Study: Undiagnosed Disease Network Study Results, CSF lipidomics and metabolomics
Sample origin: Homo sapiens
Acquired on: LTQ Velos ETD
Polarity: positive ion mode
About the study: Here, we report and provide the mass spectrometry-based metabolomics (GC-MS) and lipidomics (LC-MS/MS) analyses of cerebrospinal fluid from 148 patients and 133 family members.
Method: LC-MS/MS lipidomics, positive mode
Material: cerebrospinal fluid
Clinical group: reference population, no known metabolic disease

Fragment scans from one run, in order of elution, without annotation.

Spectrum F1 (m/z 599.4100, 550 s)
203.139 <2>
219.159 <94>
220.143 <100>
221.136 <40>
525.392 <5>
526.255 <8>
543.197 <2>
580.786 <6>
581.547 <23>
582.338 <45>

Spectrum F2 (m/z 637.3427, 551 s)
165.032 <14>
229.100 <3>
239.084 <2>
241.063 <8>
297.126 <12>
353.189 <98>
393.088 <3>
525.160 <4>
525.223 <25>
581.285 <97>
637.345 <100>

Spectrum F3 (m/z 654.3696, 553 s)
569.205 <3>
594.501 <3>
596.513 <3>
598.346 <5>
636.465 <7>
637.401 <100>

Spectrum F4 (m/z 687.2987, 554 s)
198.993 <21>
239.048 <3>
245.095 <2>
275.024 <2>
331.087 <27>
387.150 <71>
519.112 <16>
575.175 <82>
631.237 <100>
687.300 <23>

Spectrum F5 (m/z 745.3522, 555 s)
267.202 <6>
415.191 <7>
499.409 <7>
504.605 <8>
517.144 <9>
557.094 <6>
595.270 <6>
615.398 <11>
631.176 <7>
643.210 <9>
651.169 <6>
659.267 <8>
671.307 <9>
685.512 <44>
686.619 <11>
687.291 <11>
689.228 <22>
701.519 <49>
702.563 <64>
711.691 <8>
727.413 <100>
728.655 <48>

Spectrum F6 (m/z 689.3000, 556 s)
147.117 <2>
198.993 <7>
200.990 <17>
239.048 <3>
331.087 <5>
332.091 <5>
333.084 <21>
387.150 <11>
388.154 <14>
389.147 <58>
520.115 <3>
521.109 <14>
575.176 <5>
576.178 <19>
577.172 <77>
631.236 <3>
632.241 <24>
633.235 <100>
689.299 <24>

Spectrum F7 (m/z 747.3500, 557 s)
177.116 <13>
251.801 <12>
483.378 <9>
485.350 <11>
501.530 <20>
601.516 <12>
619.861 <10>
631.340 <22>
632.282 <11>
650.232 <13>
662.247 <9>
665.459 <11>
687.456 <64>
688.433 <93>
689.746 <21>
702.819 <28>
703.648 <26>
717.425 <17>
728.596 <23>
729.653 <61>
730.458 <100>
739.312 <33>

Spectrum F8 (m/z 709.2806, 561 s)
441.158 <1>
463.166 <1>
651.322 <21>
659.289 <1>
709.281 <100>

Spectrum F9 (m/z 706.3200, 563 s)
165.991 <37>
166.795 <34>
182.900 <38>
184.073 <100>
214.994 <31>
215.006 <31>
223.186 <31>
302.250 <35>
372.775 <44>
436.813 <35>
489.080 <44>
564.052 <43>

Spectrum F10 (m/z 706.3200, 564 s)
451.224 <13>
481.291 <7>
576.250 <28>
577.307 <64>
603.344 <8>
621.159 <44>
633.510 <19>
643.173 <10>
645.849 <7>
646.557 <20>
647.458 <14>
648.433 <22>
649.254 <9>
650.317 <8>
660.568 <7>
662.698 <13>
663.528 <26>
670.461 <12>
675.266 <10>
687.381 <14>
688.493 <51>
689.339 <100>

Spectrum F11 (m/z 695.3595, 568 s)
106.091 <5>
135.010 <4>
158.037 <5>
184.074 <36>
230.963 <5>
237.141 <5>
325.165 <4>
327.231 <5>
393.083 <6>
398.002 <5>
457.196 <11>
525.181 <7>
585.236 <5>
623.196 <5>
637.307 <100>
639.070 <5>
684.282 <5>

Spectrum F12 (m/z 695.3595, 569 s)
184.217 <38>
311.325 <14>
364.914 <15>
467.245 <17>
521.323 <12>
565.526 <14>
581.426 <13>
583.371 <13>
592.281 <15>
607.271 <23>
610.246 <18>
621.448 <31>
634.936 <25>
635.566 <87>
636.684 <35>
637.444 <100>
639.427 <26>
651.215 <23>
659.007 <13>
659.617 <15>
663.522 <35>
677.384 <73>

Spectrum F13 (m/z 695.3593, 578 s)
184.164 <36>
209.105 <23>
353.296 <19>
456.810 <20>
537.432 <25>
563.317 <30>
607.288 <54>
610.356 <27>
613.285 <38>
621.385 <38>
633.166 <22>
635.237 <100>
635.843 <34>
637.218 <85>
639.441 <38>
651.469 <23>
662.564 <21>
663.475 <38>
665.401 <29>
676.640 <45>
677.368 <88>
678.495 <23>

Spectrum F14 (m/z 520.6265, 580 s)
221.231 <4>
229.228 <3>
371.060 <4>
401.010 <4>
416.268 <3>
417.041 <4>
419.031 <3>
430.840 <5>
435.008 <8>
446.367 <4>
460.443 <11>
461.694 <18>
464.391 <3>
466.545 <3>
471.265 <5>
476.467 <4>
484.341 <6>
485.380 <6>
486.068 <3>
502.494 <27>
503.399 <100>
514.400 <25>

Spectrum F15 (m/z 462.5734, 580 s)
143.118 <42>
145.072 <100>
146.066 <4>
162.100 <3>
431.248 <2>

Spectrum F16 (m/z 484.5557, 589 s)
133.086 <1>
185.115 <2>
484.552 <100>

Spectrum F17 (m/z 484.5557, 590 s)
185.142 <8>
229.221 <13>
257.158 <8>
275.178 <8>
313.313 <8>
335.258 <24>
353.251 <11>
367.449 <8>
394.418 <22>
399.325 <8>
400.290 <18>
424.423 <13>
425.299 <50>
426.291 <10>
427.295 <16>
429.172 <8>
449.233 <14>
452.454 <13>
453.541 <30>
466.188 <33>
467.334 <100>
478.525 <21>

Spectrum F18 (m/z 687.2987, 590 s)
198.993 <18>
239.048 <2>
331.087 <23>
387.150 <65>
519.112 <14>
575.175 <76>
631.237 <100>
687.300 <23>

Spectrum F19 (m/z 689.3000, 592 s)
198.993 <6>
200.990 <16>
239.047 <2>
331.087 <5>
332.090 <4>
333.084 <20>
387.150 <9>
388.154 <13>
389.147 <57>
520.115 <3>
521.109 <13>
575.176 <4>
576.178 <16>
577.172 <73>
631.235 <2>
632.241 <20>
633.235 <100>
689.299 <23>

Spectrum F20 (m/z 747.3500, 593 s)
687.354 <27>
688.331 <60>
689.346 <100>
690.219 <2>
729.572 <3>

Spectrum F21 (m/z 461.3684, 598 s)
133.085 <3>
134.091 <4>
136.106 <4>
162.111 <19>
163.096 <4>
163.117 <64>
164.101 <5>
173.079 <2>
174.086 <2>
190.106 <3>
191.112 <8>
192.096 <4>
204.100 <6>
205.106 <100>
206.112 <95>
223.139 <60>
400.342 <5>
401.348 <21>
442.353 <3>
443.362 <4>

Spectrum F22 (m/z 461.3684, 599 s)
163.172 <3>
204.180 <3>
205.158 <21>
206.151 <17>
223.180 <100>
400.401 <7>
401.424 <19>
428.414 <29>
429.373 <72>
442.417 <12>
443.375 <18>
461.370 <3>

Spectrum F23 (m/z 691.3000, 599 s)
200.990 <26>
201.993 <7>
202.994 <2>
239.047 <3>
277.022 <2>
333.084 <20>
334.088 <19>
335.091 <6>
388.154 <3>
389.147 <40>
390.151 <61>
391.153 <24>
521.110 <5>
522.113 <13>
523.114 <9>
577.172 <21>
578.175 <81>
579.178 <55>
633.234 <11>
634.238 <100>
635.240 <88>
691.305 <23>

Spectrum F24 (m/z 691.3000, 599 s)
578.222 <5>
579.230 <2>
633.570 <21>
634.336 <100>
635.183 <59>

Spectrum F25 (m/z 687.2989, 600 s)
198.993 <19>
239.048 <2>
331.087 <23>
387.150 <66>
519.112 <14>
575.174 <77>
631.237 <100>
687.300 <23>

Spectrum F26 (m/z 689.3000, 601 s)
198.993 <7>
200.990 <16>
239.048 <2>
331.087 <5>
332.090 <5>
333.084 <21>
387.150 <11>
388.153 <16>
389.147 <59>
520.115 <3>
521.109 <15>
575.174 <5>
576.177 <19>
577.172 <77>
631.234 <3>
632.240 <27>
633.235 <100>
689.299 <24>

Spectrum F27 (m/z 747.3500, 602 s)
685.964 <2>
687.420 <17>
688.346 <37>
689.347 <100>
729.634 <8>

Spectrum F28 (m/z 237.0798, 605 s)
85.093 <2>
99.015 <3>
104.039 <23>
109.088 <9>
123.142 <15>
132.066 <8>
152.104 <4>
154.010 <2>
159.031 <2>
163.211 <5>
175.075 <5>
177.216 <18>
179.191 <24>
180.136 <7>
181.200 <4>
191.240 <18>
193.039 <3>
195.105 <20>
201.137 <9>
209.097 <6>
219.240 <100>
220.259 <13>

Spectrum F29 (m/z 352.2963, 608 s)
114.049 <100>
141.097 <28>
142.110 <5>
352.298 <29>

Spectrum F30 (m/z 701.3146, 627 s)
147.118 <3>
198.993 <30>
239.048 <3>
275.024 <3>
331.087 <33>
387.151 <86>
388.154 <6>
505.096 <22>
533.128 <9>
561.159 <100>
562.163 <10>
589.191 <60>
590.193 <6>
617.222 <57>
618.226 <6>
645.253 <94>
646.258 <11>
673.285 <9>
701.316 <26>

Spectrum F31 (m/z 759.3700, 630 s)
219.106 <2>
374.276 <9>
375.314 <2>
505.227 <31>
506.325 <11>
541.408 <3>
629.408 <3>
635.384 <2>
665.581 <4>
683.690 <3>
691.298 <6>
699.313 <4>
701.381 <100>
702.591 <7>
703.400 <6>
741.573 <5>
742.413 <2>

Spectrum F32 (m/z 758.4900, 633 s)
91.089 <5>
117.013 <5>
120.967 <44>
130.012 <5>
214.038 <6>
254.247 <12>
284.853 <5>
309.251 <5>
310.873 <5>
310.914 <5>
374.207 <73>
385.275 <42>
407.257 <65>
418.336 <5>
426.486 <6>
430.496 <7>
462.114 <5>
484.107 <7>
505.233 <100>
506.580 <5>
592.858 <6>
610.724 <6>

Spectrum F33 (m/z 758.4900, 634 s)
374.168 <30>
503.133 <3>
505.188 <100>
672.943 <2>
673.684 <3>
698.766 <4>
700.574 <3>
701.407 <10>
702.455 <6>
740.549 <8>
741.588 <3>

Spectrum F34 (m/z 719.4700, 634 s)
135.081 <10>
136.084 <4>
149.096 <3>
150.100 <3>
163.149 <3>
184.074 <5>
191.143 <71>
192.147 <54>
193.150 <12>
551.176 <12>
607.238 <100>
663.302 <26>

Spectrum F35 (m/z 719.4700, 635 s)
191.125 <3>
192.130 <2>
533.309 <2>
534.290 <2>
607.307 <4>
645.468 <6>
646.427 <18>
663.359 <44>
701.542 <13>
702.482 <100>

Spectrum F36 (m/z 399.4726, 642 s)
104.070 <2>
115.073 <100>
143.010 <2>
146.093 <21>
147.097 <4>
181.084 <2>
199.073 <8>
213.055 <14>
214.059 <2>
267.121 <5>

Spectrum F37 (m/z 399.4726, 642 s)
115.023 <30>
199.050 <11>
255.262 <5>
267.106 <3>
269.244 <4>
296.238 <3>
299.112 <62>
311.266 <61>
339.154 <5>
341.181 <4>
343.086 <6>
353.264 <6>
358.441 <100>
363.193 <4>
367.301 <2>
376.381 <10>
381.145 <19>
382.228 <5>

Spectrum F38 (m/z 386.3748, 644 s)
91.017 <18>
107.130 <12>
120.126 <15>
121.123 <13>
129.100 <15>
131.029 <17>
132.035 <12>
133.149 <12>
134.144 <12>
145.168 <15>
146.133 <14>
169.185 <11>
172.140 <12>
181.182 <11>
186.235 <12>
202.237 <15>
255.171 <12>
282.193 <13>
331.173 <42>
350.383 <12>
368.328 <62>
369.237 <100>

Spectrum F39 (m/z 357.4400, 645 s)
356.350 <1>
356.435 <13>
357.148 <4>
357.348 <1>
357.440 <100>

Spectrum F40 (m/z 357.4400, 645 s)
113.126 <23>
137.030 <14>
169.183 <11>
199.192 <11>
209.116 <19>
211.143 <25>
223.187 <14>
225.153 <41>
227.208 <14>
255.034 <13>
257.230 <12>
269.105 <36>
283.203 <37>
295.319 <11>
297.234 <44>
299.151 <25>
311.291 <16>
312.204 <12>
321.174 <29>
322.084 <15>
339.261 <100>
340.225 <41>

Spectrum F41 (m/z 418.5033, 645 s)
98.975 <3>
120.081 <3>
180.103 <3>
357.441 <12>
375.451 <4>
376.457 <100>
377.460 <26>

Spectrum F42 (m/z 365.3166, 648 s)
155.110 <100>
155.723 <2>

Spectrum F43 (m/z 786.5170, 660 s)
350.104 <11>
374.277 <15>
443.408 <17>
466.968 <19>
468.138 <38>
502.268 <20>
533.226 <72>
568.278 <23>
627.537 <13>
636.410 <24>
692.561 <11>
701.259 <12>
705.635 <16>
726.069 <12>
727.073 <54>
728.435 <21>
730.527 <14>
743.057 <12>
744.516 <14>
751.096 <12>
768.543 <38>
769.546 <100>

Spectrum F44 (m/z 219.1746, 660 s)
56.971 <4>
93.098 <4>
133.096 <6>
135.074 <8>
159.102 <16>
160.101 <7>
161.179 <22>
162.125 <3>
171.055 <3>
172.192 <6>
174.089 <3>
175.167 <21>
178.079 <16>
191.082 <24>
201.187 <100>
202.107 <5>
203.205 <53>

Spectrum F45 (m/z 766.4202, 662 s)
120.972 <1>
133.087 <2>
152.006 <1>
184.074 <17>
219.175 <4>
223.071 <2>
241.157 <2>
291.233 <2>
328.093 <2>
330.109 <2>
331.943 <1>
370.176 <5>
521.463 <1>
527.351 <1>
546.257 <2>
547.265 <7>
548.273 <9>
705.461 <2>
706.475 <2>
710.383 <5>
737.445 <2>
766.428 <100>

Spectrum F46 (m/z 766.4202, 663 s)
184.134 <15>
330.206 <17>
447.070 <10>
521.550 <5>
546.267 <10>
547.266 <21>
548.299 <66>
588.457 <8>
604.398 <8>
636.594 <5>
681.680 <5>
706.530 <19>
707.489 <11>
708.598 <16>
709.573 <5>
710.460 <51>
730.380 <6>
734.722 <6>
737.594 <9>
747.709 <8>
748.864 <17>
749.606 <100>

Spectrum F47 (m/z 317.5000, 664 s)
95.119 <100>
108.148 <15>
122.135 <8>
127.168 <51>
172.194 <6>
185.229 <5>
205.146 <5>
271.109 <10>
277.269 <6>
299.247 <20>

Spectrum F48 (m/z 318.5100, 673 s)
97.108 <4>
99.129 <9>
111.119 <100>
126.123 <12>
140.174 <4>
149.182 <7>
158.196 <4>
220.257 <13>
221.269 <3>
231.074 <7>
239.275 <30>
254.982 <10>
279.292 <5>
300.194 <6>
301.224 <12>

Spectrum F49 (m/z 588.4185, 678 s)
270.227 <10>
323.122 <10>
325.321 <10>
383.378 <10>
425.338 <12>
438.291 <9>
439.291 <12>
499.422 <9>
501.336 <48>
503.263 <36>
513.360 <11>
525.002 <12>
527.487 <12>
528.252 <31>
529.493 <18>
530.403 <19>
543.495 <21>
553.392 <22>
557.745 <12>
569.471 <25>
570.376 <64>
571.381 <100>

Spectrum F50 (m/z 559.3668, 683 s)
503.306 <100>
541.389 <6>
542.435 <2>

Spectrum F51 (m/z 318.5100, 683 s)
108.147 <39>
112.137 <19>
127.119 <100>
157.017 <56>
159.147 <29>
165.216 <16>
196.239 <13>
206.176 <15>
258.011 <13>
259.225 <29>
260.234 <11>
275.142 <12>
283.216 <16>
301.352 <47>

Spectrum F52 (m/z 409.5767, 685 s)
108.105 <6>
109.075 <100>
378.210 <8>
390.752 <3>

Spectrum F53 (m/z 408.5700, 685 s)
108.086 <52>
109.091 <100>
110.137 <3>
347.664 <8>
349.330 <2>
377.177 <7>
389.901 <3>
391.247 <3>

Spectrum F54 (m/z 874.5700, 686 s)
219.186 <17>
468.236 <19>
523.553 <8>
524.228 <51>
552.499 <16>
590.431 <11>
591.381 <14>
630.292 <21>
744.580 <12>
770.551 <61>
773.374 <6>
789.511 <9>
799.593 <8>
800.452 <100>
801.470 <18>
811.349 <8>
814.285 <20>
816.465 <14>
830.633 <7>
855.883 <17>
856.602 <35>
857.692 <33>

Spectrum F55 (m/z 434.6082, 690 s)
116.101 <2>
133.128 <3>
134.134 <100>

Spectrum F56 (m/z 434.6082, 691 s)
134.115 <100>
135.124 <3>
417.221 <9>

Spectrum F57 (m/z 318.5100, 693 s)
301.191 <100>

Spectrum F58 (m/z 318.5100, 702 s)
77.976 <11>
95.096 <100>
99.046 <10>
108.106 <11>
110.145 <5>
111.089 <74>
113.087 <6>
115.119 <9>
123.128 <6>
140.150 <7>
157.064 <25>
182.982 <5>
206.247 <5>
251.251 <6>
256.799 <6>
261.057 <5>
273.254 <5>
276.269 <9>
278.340 <6>
288.765 <4>
300.282 <22>
301.277 <33>

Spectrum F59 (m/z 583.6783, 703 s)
219.207 <100>
267.211 <13>
281.152 <8>
337.148 <10>
349.002 <10>
413.074 <24>
433.323 <12>
451.424 <9>
455.128 <11>
479.119 <10>
501.269 <11>
505.494 <8>
523.377 <31>
524.902 <66>
525.588 <48>
526.484 <14>
527.134 <9>
547.379 <55>
551.454 <12>
553.318 <10>
565.323 <72>
566.442 <33>

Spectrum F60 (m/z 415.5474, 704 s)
115.078 <100>
